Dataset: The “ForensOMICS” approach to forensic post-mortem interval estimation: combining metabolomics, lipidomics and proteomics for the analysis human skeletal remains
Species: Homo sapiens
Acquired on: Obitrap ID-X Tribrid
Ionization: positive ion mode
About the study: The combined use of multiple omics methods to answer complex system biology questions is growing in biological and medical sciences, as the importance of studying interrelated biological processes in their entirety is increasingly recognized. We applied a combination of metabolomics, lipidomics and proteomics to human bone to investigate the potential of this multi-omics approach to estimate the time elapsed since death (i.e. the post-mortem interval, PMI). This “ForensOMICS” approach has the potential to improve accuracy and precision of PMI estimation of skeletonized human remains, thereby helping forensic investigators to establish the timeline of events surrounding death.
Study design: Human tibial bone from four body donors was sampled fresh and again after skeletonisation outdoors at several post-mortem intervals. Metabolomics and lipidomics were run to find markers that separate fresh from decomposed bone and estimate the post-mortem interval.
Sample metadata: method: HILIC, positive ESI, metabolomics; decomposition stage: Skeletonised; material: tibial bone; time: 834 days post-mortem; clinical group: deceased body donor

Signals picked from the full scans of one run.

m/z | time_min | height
510.3132 | 10.96 | 1.8e5
259.1868 | 10.97 | 2.3e5
312.6940 | 10.97 | 1.4e5
131.1286 | 10.98 | 1.7e5
646.3628 | 10.98 | 8.1e4
326.6971 | 10.98 | 7.6e4
742.9014 | 10.99 | 8.6e4
405.7332 | 10.99 | 8.6e4
405.2345 | 10.99 | 8.2e4
350.2155 | 10.99 | 8.1e4
356.2398 | 11.01 | 2.9e5
629.8528 | 11.01 | 1.5e5
439.2530 | 11.02 | 1.2e5
297.1161 | 11.04 | 1.1e5
186.1343 | 11.04 | 1.1e5
275.1342 | 11.04 | 8.4e4
569.3507 | 11.05 | 9.4e4
429.2085 | 11.05 | 9.2e4
581.3506 | 11.05 | 8.6e4
451.1907 | 11.05 | 7.3e4
344.2399 | 11.06 | 7.4e4
328.2332 | 11.11 | 2.1e5
593.9420 | 11.11 | 1.1e5
711.5033 | 11.11 | 1.0e5
510.2894 | 11.11 | 8.9e4
489.7768 | 11.11 | 8.1e4
144.9816 | 11.13 | 2.3e5
273.2025 | 11.13 | 2.1e5
173.4596 | 11.13 | 8.6e4
554.3392 | 11.14 | 1.4e5
342.2241 | 11.17 | 2.8e5
413.2614 | 11.17 | 2.7e5
367.1207 | 11.17 | 1.2e5
555.3355 | 11.17 | 9.9e4
358.2441 | 11.17 | 8.4e4
380.2265 | 11.17 | 7.8e4
396.2347 | 11.17 | 7.4e4
712.0050 | 11.17 | 7.4e4
387.2459 | 11.18 | 8.5e4
306.1839 | 11.18 | 7.8e4
